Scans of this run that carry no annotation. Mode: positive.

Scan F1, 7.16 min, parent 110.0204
#mass,I(rel)
78.004,0.33
79.021,0.27
86.980,0.25
87.004,1.00
90.007,0.68
98.014,0.84
99.014,0.47
100.885,0.12
107.139,0.14
110.019,0.82

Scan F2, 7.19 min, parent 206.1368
#mass,I(rel)
132.963,0.29
170.120,0.46
186.978,0.24
206.138,1.00

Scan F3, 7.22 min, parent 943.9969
#mass,I(rel)
175.928,0.19
184.071,0.46
193.008,0.19
234.016,0.25
254.959,0.37
256.001,0.23
268.988,0.28
322.237,0.15
415.091,0.25
464.190,0.33
476.173,0.08
504.910,0.29
599.176,0.23
624.881,0.31
627.506,0.14
631.330,0.24
653.793,0.15
669.028,0.33
701.413,0.33
710.411,0.05
735.105,0.15
777.815,0.12
780.651,0.20
802.553,0.23
808.645,0.15
809.661,0.26
814.178,0.23
817.132,0.17
818.394,0.17
866.358,0.10
883.750,0.16
900.432,0.16
922.447,0.29
941.585,0.25
941.882,0.14
943.992,1.00

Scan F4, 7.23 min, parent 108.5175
#mass,I(rel)
87.006,1.00
98.010,0.52
99.948,0.49

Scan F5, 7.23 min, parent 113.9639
#mass,I(rel)
100.937,0.61
113.963,1.00

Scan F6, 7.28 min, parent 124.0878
#mass,I(rel)
123.136,0.04
124.034,0.06
124.088,1.00

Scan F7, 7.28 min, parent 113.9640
#mass,I(rel)
93.002,1.00
103.011,0.33
113.962,0.96

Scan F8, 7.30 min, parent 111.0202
#mass,I(rel)
78.001,0.36
79.000,0.47
82.998,0.29
87.004,0.31
89.967,0.10
91.006,0.51
96.010,0.74
100.953,0.04
111.022,1.00

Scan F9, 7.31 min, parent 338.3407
#mass,I(rel)
91.053,0.11
204.958,0.16
213.881,0.23
239.165,0.26
243.209,0.12
291.292,0.30
297.201,0.17
305.091,0.11
305.211,0.05
305.327,0.24
305.737,0.08
306.117,0.22
308.900,0.18
315.762,0.16
338.338,1.00

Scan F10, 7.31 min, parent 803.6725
#mass,I(rel)
184.073,1.00
239.239,0.05
770.687,0.05
800.679,0.04
801.640,0.06
801.691,0.16

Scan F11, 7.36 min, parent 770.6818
#mass,I(rel)
109.066,0.13
178.999,0.09
180.997,0.11
184.071,0.17
194.991,0.27
196.991,0.28
198.006,0.15
210.993,0.14
228.999,0.18
236.021,0.15
281.102,0.28
307.072,0.07
350.812,0.13
410.005,0.04
410.770,0.14
410.962,0.07
411.998,0.03
412.445,0.04
413.438,0.04
417.270,0.15
462.687,0.06
511.047,0.10
525.828,0.09
606.957,0.13
681.459,0.05
694.281,0.07
708.947,0.06
713.755,0.14
713.975,0.09
718.065,0.08
721.380,0.19
733.709,0.04
752.570,0.08
753.472,0.06
760.431,0.13
770.671,1.00

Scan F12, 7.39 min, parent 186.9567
#mass,I(rel)
99.064,0.32
117.981,0.26
120.976,0.21
127.148,0.34
128.951,0.60
137.953,0.27
140.996,0.33
141.981,0.43
144.959,0.24
145.106,0.52
145.919,0.19
145.961,0.36
145.989,0.45
146.109,0.30
146.957,0.33
161.973,0.28
162.977,0.22
163.114,1.00
163.936,0.54
163.963,0.67
164.107,0.23
168.978,0.33
186.953,0.38

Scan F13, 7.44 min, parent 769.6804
#mass,I(rel)
164.986,0.22
176.983,0.06
179.003,0.16
179.996,0.08
181.003,0.05
181.983,0.11
205.996,0.08
213.005,0.07
214.003,0.11
214.983,0.05
229.998,0.09
231.004,0.07
231.016,0.08
249.077,0.07
260.042,0.08
265.084,0.06
268.087,0.05
281.109,0.10
302.830,0.05
304.365,0.06
428.657,0.10
449.290,0.06
467.205,0.07
470.264,0.05
474.322,0.05
555.528,0.05
560.556,0.09
574.718,0.04
595.560,0.06
601.475,0.04
647.383,0.08
705.125,0.04
742.538,0.06
755.732,0.06
767.377,0.05
769.670,1.00

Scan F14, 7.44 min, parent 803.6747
#mass,I(rel)
141.106,0.05
184.073,1.00
184.109,0.05
185.076,0.11
536.093,0.06
769.655,0.05
770.659,0.07
771.680,0.06
800.678,0.05
801.671,0.21
803.670,0.22

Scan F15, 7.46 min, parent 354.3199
#mass,I(rel)
99.063,0.10
102.043,0.04
103.039,0.06
103.062,0.03
107.963,0.04
117.074,0.06
139.144,0.03
147.081,0.07
228.120,0.03
231.207,0.03
258.953,0.05
269.086,0.03
292.947,0.04
295.283,0.07
297.287,0.05
307.797,0.03
311.856,0.02
313.295,0.12
314.896,0.03
316.295,0.04
331.248,0.03
331.306,0.31
331.357,0.03
331.883,0.03
332.300,0.10
333.312,0.04
334.822,0.02
352.059,0.02
352.179,0.03
352.362,0.02
354.319,1.00

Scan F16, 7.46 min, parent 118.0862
#mass,I(rel)
116.971,0.14
118.087,1.00

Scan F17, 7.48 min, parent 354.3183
#mass,I(rel)
99.063,0.05
111.127,0.07
115.049,0.03
117.070,0.08
131.088,0.08
131.960,0.08
167.124,0.06
170.100,0.09
207.104,0.04
287.139,0.04
294.269,0.03
295.225,0.09
295.286,0.06
312.989,0.05
313.295,0.31
314.292,0.10
324.930,0.05
331.303,0.69
332.303,0.21
345.312,0.05
352.290,0.06
354.317,1.00

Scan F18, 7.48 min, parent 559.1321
#mass,I(rel)
164.092,0.06
177.019,0.03
223.075,0.12
225.044,0.06
267.009,0.08
269.001,0.08
269.212,0.09
297.078,0.08
300.049,0.06
346.796,0.09
347.127,0.10
355.060,0.10
357.059,0.05
358.748,0.07
373.108,0.22
374.102,0.11
396.153,0.10
407.790,0.07
416.957,0.06
428.898,0.07
470.395,0.07
472.988,0.09
497.922,0.03
515.671,0.04
527.436,0.04
540.819,0.05
557.165,0.07
557.304,0.03
559.133,1.00

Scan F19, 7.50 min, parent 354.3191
#mass,I(rel)
99.059,0.06
99.113,0.08
101.040,0.09
111.059,0.07
113.058,0.09
131.083,0.07
147.084,0.10
155.176,0.05
170.097,0.10
179.139,0.05
195.201,0.05
196.164,0.06
211.110,0.05
225.881,0.10
291.837,0.10
295.286,0.07
301.147,0.06
313.291,0.32
317.074,0.07
324.136,0.11
331.302,1.00
332.309,0.22
335.290,0.07
336.222,0.05
338.333,0.08
354.320,0.80

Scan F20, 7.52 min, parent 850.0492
#mass,I(rel)
157.002,0.18
180.000,0.22
184.074,1.00
186.080,0.17
206.053,0.24
227.925,0.09
256.126,0.19
256.949,0.22
278.283,0.17
286.777,0.14
290.933,0.19
319.923,0.19
346.864,0.14
354.066,0.16
363.196,0.18
364.058,0.09
406.151,0.16
475.215,0.13
495.223,0.12
540.827,0.14
543.964,0.16
601.473,0.11
628.749,0.13
629.530,0.13
655.972,0.15
659.296,0.09
675.981,0.30
695.985,0.12
773.178,0.16
794.609,0.23
804.963,0.10
807.997,0.91
809.000,0.24
846.697,0.12
847.753,0.15
850.052,0.30

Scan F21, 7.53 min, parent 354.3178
#mass,I(rel)
99.115,0.10
111.062,0.09
113.102,0.03
114.081,0.07
125.135,0.08
127.089,0.09
187.020,0.12
194.131,0.06
283.185,0.07
295.899,0.06
296.297,0.08
313.290,0.10
314.291,0.05
314.863,0.08
331.299,0.52
332.307,0.15
333.309,0.20
336.327,0.10
349.303,0.08
354.319,1.00

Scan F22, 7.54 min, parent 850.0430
#mass,I(rel)
184.073,1.00
206.054,0.16
243.939,0.21
245.936,0.10
254.969,0.13
360.860,0.12
411.946,0.14
431.941,0.11
439.811,0.09
451.942,0.17
464.128,0.11
478.327,0.08
537.688,0.12
543.943,0.08
563.952,0.08
565.575,0.12
580.643,0.08
633.970,0.08
642.742,0.09
647.057,0.07
655.984,0.07
669.583,0.09
675.976,0.28
714.079,0.15
716.178,0.13
776.377,0.07
787.996,0.13
806.434,0.07
807.996,0.94
809.005,0.24
811.651,0.10
831.648,0.08
845.583,0.08
846.738,0.08
847.688,0.13
850.039,0.52

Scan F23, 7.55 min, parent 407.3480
#mass,I(rel)
125.133,0.10
135.115,0.14
138.069,0.08
166.062,0.09
179.178,0.10
184.074,1.00
185.079,0.17
192.187,0.13
221.167,0.09
250.174,0.08
264.267,0.51
265.267,0.05
295.189,0.08
368.381,0.06
372.802,0.06
399.347,0.07
405.292,0.06

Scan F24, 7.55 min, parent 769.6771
#mass,I(rel)
164.986,0.19
178.999,0.26
180.009,0.09
194.997,0.16
211.864,0.04
214.003,0.05
223.028,0.07
224.002,0.06
225.012,0.07
239.002,0.06
249.255,0.06
261.046,0.06
279.221,0.05
281.103,0.07
282.103,0.03
300.818,0.08
370.195,0.05
401.735,0.06
432.281,0.05
436.229,0.06
479.293,0.07
517.383,0.06
563.355,0.06
642.862,0.05
660.566,0.05
664.157,0.04
697.254,0.04
738.499,0.03
750.105,0.04
767.765,0.02
769.668,1.00

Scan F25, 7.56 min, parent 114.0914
#mass,I(rel)
101.506,0.16
108.960,0.11
114.092,1.00

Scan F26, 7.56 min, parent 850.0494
#mass,I(rel)
184.075,0.25
185.046,0.12
185.078,0.15
254.974,0.10
258.973,0.15
263.087,0.12
304.036,0.07
423.695,0.05
427.192,0.09
434.135,0.10
457.219,0.07
457.984,0.10
472.781,0.09
477.108,0.07
564.538,0.09
604.440,0.17
630.847,0.10
651.264,0.10
668.583,0.06
674.157,0.06
675.971,0.15
688.633,0.17
742.878,0.08
763.575,0.09
773.728,0.07
787.996,0.09
808.003,1.00
808.998,0.13
809.669,0.12
810.416,0.06
811.687,0.11
845.705,0.14
846.732,0.13
846.771,0.16
847.650,0.12
850.055,0.46

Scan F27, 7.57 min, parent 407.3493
#mass,I(rel)
85.099,0.08
137.134,0.08
140.158,0.05
184.041,0.08
184.074,1.00
239.989,0.05
248.992,0.07
262.246,0.06
264.266,0.38
265.272,0.13
324.259,0.09
370.359,0.05
398.841,0.07
400.185,0.05
405.287,0.05

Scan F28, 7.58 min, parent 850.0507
#mass,I(rel)
184.073,0.47
185.082,0.29
240.010,0.15
241.007,0.13
259.215,0.11
319.927,0.08
328.061,0.15
328.948,0.12
348.976,0.11
371.959,0.12
491.304,0.08
501.970,0.09
512.308,0.09
522.904,0.13
531.103,0.14
543.955,0.10
563.964,0.08
590.556,0.08
624.538,0.10
677.753,0.09
685.938,0.11
686.541,0.08
700.592,0.10
752.598,0.08
771.572,0.08
794.621,0.11
796.577,0.13
805.246,0.08
807.877,0.13
808.004,1.00
808.802,0.09
809.000,0.16
846.725,0.26
847.660,0.10
847.706,0.10
850.057,0.31

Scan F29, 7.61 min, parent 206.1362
#mass,I(rel)
135.965,0.25
165.111,1.00
188.126,0.85
189.099,0.53

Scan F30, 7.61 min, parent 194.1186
#mass,I(rel)
193.089,0.14
193.962,0.10
194.097,0.10
194.119,1.00

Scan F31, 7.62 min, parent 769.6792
#mass,I(rel)
163.110,0.05
164.985,0.09
179.000,0.15
180.002,0.14
194.991,0.13
195.991,0.09
197.008,0.13
198.966,0.07
198.992,0.06
203.040,0.08
206.004,0.05
210.993,0.08
211.990,0.07
213.011,0.09
214.011,0.04
214.832,0.08
230.004,0.05
231.014,0.05
237.070,0.04
265.091,0.05
268.770,0.06
281.104,0.04
281.221,0.08
339.978,0.05
388.882,0.04
414.685,0.04
435.271,0.07
437.299,0.05
451.273,0.07
542.209,0.05
549.808,0.04
586.645,0.06
657.810,0.08
734.535,0.04
767.804,0.04
769.673,1.00

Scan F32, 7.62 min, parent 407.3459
#mass,I(rel)
80.950,0.12
114.012,0.12
139.025,0.20
179.178,0.06
184.073,0.91
185.069,0.13
223.236,0.09
242.202,0.08
262.173,0.07
264.268,1.00
265.276,0.09
265.311,0.14
274.783,0.14
371.156,0.08
388.261,0.06
394.104,0.07
398.338,0.11
399.348,0.20
405.296,0.08

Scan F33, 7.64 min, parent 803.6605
#mass,I(rel)
184.073,1.00
185.081,0.05
610.675,0.06
701.711,0.05
770.684,0.06
799.653,0.04
800.681,0.09
801.685,0.21

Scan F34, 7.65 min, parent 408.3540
#mass,I(rel)
125.000,0.23
166.028,0.12
184.074,1.00
184.104,0.17
185.077,0.12
264.270,0.81
265.265,0.07
266.168,0.08
271.858,0.12
363.785,0.06
370.315,0.11
398.343,0.09
406.323,0.10

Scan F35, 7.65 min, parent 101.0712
#mass,I(rel)
101.071,1.00

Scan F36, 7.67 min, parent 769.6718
#mass,I(rel)
164.985,0.04
165.982,0.05
179.000,0.20
180.004,0.06
181.001,0.07
191.129,0.05
192.974,0.06
194.998,0.06
195.992,0.05
197.014,0.10
198.970,0.04
210.993,0.09
216.985,0.05
226.988,0.05
228.995,0.12
230.012,0.09
236.033,0.06
277.143,0.05
283.095,0.05
284.086,0.05
304.912,0.05
339.301,0.04
354.757,0.07
359.244,0.04
409.180,0.04
436.270,0.05
449.313,0.05
473.318,0.06
506.291,0.04
519.273,0.06
581.479,0.06
623.488,0.07
692.209,0.05
711.520,0.06
715.279,0.05
769.668,1.00

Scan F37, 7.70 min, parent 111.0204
#mass,I(rel)
77.998,0.46
87.002,0.54
91.963,0.10
97.011,0.50
99.012,1.00
100.010,0.34
105.899,0.12
111.024,0.75

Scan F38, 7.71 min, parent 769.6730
#mass,I(rel)
164.986,0.11
165.984,0.06
179.003,0.12
180.007,0.07
180.981,0.12
194.997,0.11
196.017,0.04
197.010,0.07
198.987,0.06
210.995,0.04
211.988,0.06
213.005,0.05
214.980,0.06
229.004,0.07
230.997,0.06
231.997,0.03
254.257,0.05
265.075,0.03
281.109,0.08
284.811,0.04
320.114,0.04
348.028,0.03
403.010,0.04
433.258,0.04
449.293,0.03
450.287,0.03
501.375,0.05
515.387,0.04
518.393,0.03
534.962,0.05
567.327,0.03
603.495,0.05
685.861,0.04
699.219,0.03
731.055,0.03
769.667,1.00

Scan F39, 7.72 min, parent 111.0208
#mass,I(rel)
91.016,0.93
100.009,1.00
106.013,0.77

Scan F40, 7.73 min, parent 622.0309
#mass,I(rel)
169.088,0.05
186.963,0.05
212.915,0.04
265.941,0.06
270.002,0.05
281.851,0.04
289.937,0.08
290.866,0.03
290.928,0.06
292.923,0.04
296.016,0.05
307.929,0.06
308.929,0.03
311.024,0.05
311.949,0.08
331.946,0.07
332.955,0.08
333.015,0.04
335.959,0.03
345.238,0.05
391.974,0.04
395.299,0.05
413.980,0.05
433.071,0.05
435.970,0.03
439.298,0.05
475.988,0.05
477.997,0.06
497.375,0.03
503.240,0.03
540.003,0.11
548.455,0.04
565.450,0.06
583.796,0.06
619.353,0.09
622.028,1.00

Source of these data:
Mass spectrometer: maXis
Run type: blank
Method: C18 reverse phase, ESI positive, maXis
Title: Children Saliva
Tags: Saliva Childhood Caries Health
